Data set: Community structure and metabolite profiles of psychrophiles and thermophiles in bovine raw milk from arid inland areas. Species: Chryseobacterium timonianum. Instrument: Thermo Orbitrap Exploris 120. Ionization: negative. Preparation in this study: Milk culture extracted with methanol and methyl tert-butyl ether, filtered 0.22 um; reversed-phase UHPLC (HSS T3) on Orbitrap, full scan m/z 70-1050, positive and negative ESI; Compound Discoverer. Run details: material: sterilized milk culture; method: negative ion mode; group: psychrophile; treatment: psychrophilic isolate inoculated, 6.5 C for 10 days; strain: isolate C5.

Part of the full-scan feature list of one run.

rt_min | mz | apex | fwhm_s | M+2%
5.95 | 273.078 | 4.0e4 | 3 | -
5.95 | 487.344 | 3.6e4 | 2 | -
5.95 | 528.183 | 3.0e4 | 9 | -
5.95 | 535.869 | 1.9e5 | 2 | -
5.95 | 537.866 | 1.6e5 | 2 | -
5.95 | 533.872 | 9.2e4 | 2 | -
5.95 | 309.157 | 6.2e4 | 2 | -
5.95 | 100.961 | 4.4e4 | 13 | -
5.95 | 291.198 | 4.3e4 | 4 | -
5.95 | 713.131 | 3.7e4 | 4 | -
5.95 | 237.917 | 3.0e4 | 7 | -
5.95 | 688.495 | 2.6e4 | 1 | -
5.96 | 411.243 | 3.9e4 | 1 | -
5.96 | 824.581 | 3.4e4 | 11 | -
5.96 | 539.129 | 3.2e4 | 3 | -
5.96 | 687.257 | 2.5e4 | 3 | -
5.96 | 403.308 | 2.4e4 | 3 | -
5.96 | 551.129 | 6.4e4 | 2 | -
5.96 | 427.214 | 5.7e4 | 5 | -
5.96 | 433.318 | 5.5e4 | 6 | -
5.96 | 548.324 | 5.5e4 | 1 | -
5.96 | 439.323 | 5.1e4 | 4 | -
5.96 | 395.165 | 4.9e4 | 1 | -
5.96 | 449.174 | 3.7e4 | 2 | -
5.96 | 802.311 | 3.6e4 | 2 | -
5.96 | 469.210 | 3.4e4 | 2 | -
5.96 | 405.194 | 3.4e4 | 2 | -
5.96 | 738.508 | 3.3e4 | 4 | -
5.96 | 173.041 | 2.9e4 | 9 | -
5.96 | 510.102 | 2.5e4 | 2 | -
5.97 | 437.130 | 2.3e5 | 2 | -
5.97 | 817.324 | 2.0e5 | 2 | -
5.97 | 460.207 | 1.6e5 | 3 | -
5.97 | 521.305 | 1.2e5 | 2 | -
5.97 | 861.547 | 4.8e4 | 2 | -
5.97 | 153.020 | 3.8e4 | 20 | -
5.97 | 477.125 | 3.7e4 | 1 | -
5.97 | 414.287 | 3.0e4 | 3 | -
5.97 | 700.612 | 2.5e4 | 4 | -
5.97 | 799.313 | 2.0e5 | 2 | -
5.97 | 581.316 | 5.5e4 | 2 | -
5.97 | 747.460 | 4.2e4 | 2 | -
5.97 | 541.076 | 3.7e4 | 3 | -
5.97 | 554.179 | 3.2e4 | 3 | -
5.97 | 661.148 | 2.9e4 | 3 | -
5.97 | 329.110 | 2.8e4 | 4 | -
5.97 | 511.172 | 2.3e4 | 3 | -
5.98 | 527.244 | 1.2e5 | 3 | -
5.98 | 424.213 | 3.9e4 | 8 | -
5.98 | 497.052 | 3.6e4 | 9 | -
5.98 | 348.012 | 3.3e4 | 3 | -
5.98 | 194.901 | 3.0e4 | 4 | -
5.98 | 533.316 | 2.9e4 | 7 | -
5.98 | 208.935 | 2.9e4 | 2 | -
5.98 | 648.471 | 2.9e4 | 8 | -
5.98 | 537.273 | 1.7e5 | 2 | -
5.98 | 295.229 | 1.6e5 | 3 | -
5.98 | 487.199 | 1.3e5 | 11 | -
5.98 | 531.119 | 4.2e4 | 7 | -
5.98 | 257.213 | 3.2e4 | 10 | -
5.98 | 271.121 | 2.5e4 | 3 | -
5.98 | 554.264 | 2.3e4 | 1 | -
5.98 | 587.331 | 5.4e4 | 7 | -
5.98 | 354.141 | 5.1e4 | 3 | -
5.98 | 380.274 | 3.8e4 | 5 | -
5.98 | 629.305 | 3.7e4 | 11 | -
5.98 | 915.692 | 3.7e4 | 10 | -
5.98 | 403.180 | 3.5e4 | 1 | -
5.98 | 561.024 | 2.8e4 | 2 | -
5.98 | 619.276 | 2.8e4 | 3 | -
5.98 | 138.890 | 2.8e4 | 3 | -
5.99 | 477.344 | 6.3e4 | 5 | -
5.99 | 667.154 | 5.2e4 | 6 | -
5.99 | 151.015 | 4.6e4 | 17 | -
5.99 | 161.936 | 4.6e4 | 12 | -
5.99 | 821.568 | 3.6e4 | 3 | -
5.99 | 744.555 | 2.7e4 | 4 | -
5.99 | 352.144 | 1.6e5 | 2 | -
5.99 | 499.308 | 9.4e4 | 2 | -
5.99 | 629.094 | 4.1e4 | 3 | -
5.99 | 570.135 | 4.0e4 | 3 | -
5.99 | 502.210 | 3.8e4 | 2 | -
5.99 | 529.242 | 3.7e4 | 1 | -
5.99 | 773.537 | 2.9e4 | 1 | -
5.99 | 501.178 | 2.3e4 | 2 | -
6.00 | 656.113 | 7.2e4 | 4 | -
6.00 | 136.863 | 4.8e4 | 40 | -
6.00 | 591.334 | 4.3e4 | 1 | -
6.00 | 687.257 | 3.9e4 | 10 | -
6.00 | 231.140 | 3.8e4 | 2 | -
6.00 | 524.302 | 3.4e4 | 4 | -
6.00 | 875.675 | 3.2e4 | 3 | -
6.00 | 642.270 | 3.1e4 | 4 | -
6.00 | 116.921 | 2.7e4 | 3 | -
6.00 | 391.083 | 1.6e5 | 2 | -
6.00 | 646.363 | 9.3e4 | 4 | -
6.00 | 319.229 | 6.3e4 | 2 | -
6.00 | 303.234 | 4.2e4 | 16 | -
6.00 | 577.185 | 4.2e4 | 15 | -
6.01 | 313.239 | 2.0e5 | 3 | -
6.01 | 767.149 | 1.8e5 | 3 | -
6.01 | 580.036 | 1.1e5 | 42 | -
6.01 | 323.022 | 8.6e4 | 28 | -
6.01 | 867.074 | 8.4e4 | 2 | -
6.01 | 102.932 | 8.2e4 | 33 | -
6.01 | 784.139 | 5.9e4 | 3 | -
6.01 | 757.119 | 4.0e4 | 2 | -
6.01 | 239.129 | 3.7e4 | 24 | -
6.01 | 585.082 | 3.2e4 | 3 | -
6.01 | 623.258 | 2.6e4 | 2 | -
6.01 | 371.067 | 2.0e5 | 3 | -
6.01 | 453.114 | 1.4e5 | 3 | -
6.01 | 579.332 | 6.3e4 | 3 | -
6.01 | 473.365 | 5.6e4 | 2 | -
6.01 | 452.073 | 4.5e4 | 2 | -
6.01 | 389.077 | 4.4e4 | 2 | -
6.01 | 425.054 | 3.8e4 | 1 | -
6.01 | 455.173 | 3.4e4 | 4 | -
6.01 | 488.202 | 3.1e4 | 2 | -
6.01 | 325.239 | 2.6e4 | 2 | -
6.01 | 677.371 | 2.5e4 | 1 | -
6.02 | 397.130 | 1.1e5 | 2 | -
6.02 | 453.193 | 1.1e5 | 6 | -
6.02 | 350.011 | 5.0e4 | 2 | -
6.02 | 521.370 | 4.9e4 | 5 | -
6.02 | 748.584 | 4.2e4 | 8 | -
6.02 | 232.925 | 3.4e4 | 25 | -
6.02 | 692.138 | 3.3e4 | 4 | -
6.02 | 112.052 | 2.4e4 | 3 | -
6.02 | 396.222 | 9.9e4 | 3 | -
6.02 | 576.187 | 7.8e4 | 37 | -
6.02 | 565.166 | 4.3e4 | 1 | -
6.02 | 779.566 | 3.8e4 | 3 | -
6.02 | 674.517 | 3.1e4 | 5 | -
6.02 | 691.387 | 3.0e4 | 2 | -
6.03 | 473.175 | 8.7e4 | 2 | -
6.03 | 573.100 | 7.3e4 | 1 | -
6.03 | 519.160 | 4.6e4 | 2 | -
6.03 | 750.293 | 4.2e4 | 1 | -
6.03 | 725.072 | 3.1e4 | 2 | -
6.03 | 937.715 | 2.9e4 | 2 | -
6.03 | 369.175 | 2.6e4 | 5 | -
6.03 | 555.136 | 2.3e5 | 3 | 36
6.03 | 704.241 | 2.0e5 | 3 | -
6.03 | 537.171 | 1.7e5 | 3 | -
6.03 | 649.300 | 1.7e5 | 3 | -
6.03 | 500.194 | 1.6e5 | 2 | -
6.03 | 122.000 | 3.7e4 | 2 | -
6.03 | 136.899 | 3.2e4 | 4 | -
6.04 | 632.314 | 2.1e5 | 6 | 19
6.04 | 329.139 | 1.0e5 | 3 | -
6.04 | 457.208 | 5.0e4 | 2 | -
6.04 | 383.151 | 5.0e4 | 5 | -
6.04 | 213.880 | 3.4e4 | 4 | -
6.04 | 821.633 | 3.2e4 | 3 | -
6.04 | 493.362 | 3.8e4 | 6 | -
6.04 | 346.261 | 3.7e4 | 2 | -
6.05 | 293.162 | 1.3e5 | 2 | -
6.05 | 413.198 | 8.1e4 | 6 | -
6.05 | 650.304 | 6.5e4 | 3 | -
6.05 | 911.489 | 5.6e4 | 1 | -
6.05 | 657.123 | 3.1e4 | 2 | -
6.05 | 255.197 | 3.0e4 | 3 | -
6.05 | 615.144 | 8.0e4 | 3 | -
6.05 | 803.061 | 5.0e4 | 4 | -
6.05 | 789.550 | 4.0e4 | 2 | -
6.05 | 738.509 | 3.5e4 | 4 | -
6.06 | 893.526 | 1.4e5 | 2 | -
6.06 | 485.183 | 1.0e5 | 5 | -
6.06 | 693.106 | 4.0e4 | 2 | -
6.06 | 130.999 | 3.6e4 | 5 | -
6.06 | 561.025 | 3.4e4 | 2 | -
6.06 | 551.337 | 3.1e4 | 6 | -
6.06 | 903.592 | 2.8e4 | 2 | -
6.06 | 703.136 | 2.4e5 | 4 | -
6.06 | 831.160 | 1.8e5 | 3 | -
6.06 | 573.210 | 1.8e5 | 2 | -
6.06 | 931.086 | 5.4e4 | 3 | -
6.06 | 270.216 | 5.0e4 | 2 | -
6.06 | 554.339 | 4.5e4 | 14 | -
6.06 | 457.334 | 4.2e4 | 2 | -
6.06 | 325.019 | 4.0e4 | 4 | -
6.06 | 278.221 | 3.7e4 | 18 | -
6.06 | 155.994 | 3.4e4 | 4 | -
6.06 | 953.400 | 3.4e4 | 2 | -
6.07 | 935.390 | 1.3e5 | 3 | 35
6.07 | 848.151 | 5.4e4 | 1 | -
6.07 | 299.045 | 4.8e4 | 2 | -
6.07 | 399.276 | 4.7e4 | 8 | -
6.07 | 689.088 | 3.7e4 | 2 | -
6.07 | 634.147 | 6.9e4 | 3 | -
6.07 | 901.202 | 4.1e4 | 9 | -
6.07 | 438.230 | 4.0e4 | 3 | -
6.07 | 528.183 | 3.8e4 | 7 | -
6.07 | 348.276 | 3.8e4 | 6 | -
6.07 | 529.318 | 3.7e4 | 5 | -
6.08 | 267.197 | 6.2e4 | 4 | -
6.08 | 801.476 | 5.6e4 | 1 | -
6.08 | 370.245 | 4.2e4 | 9 | -
6.08 | 532.133 | 3.6e4 | 2 | -
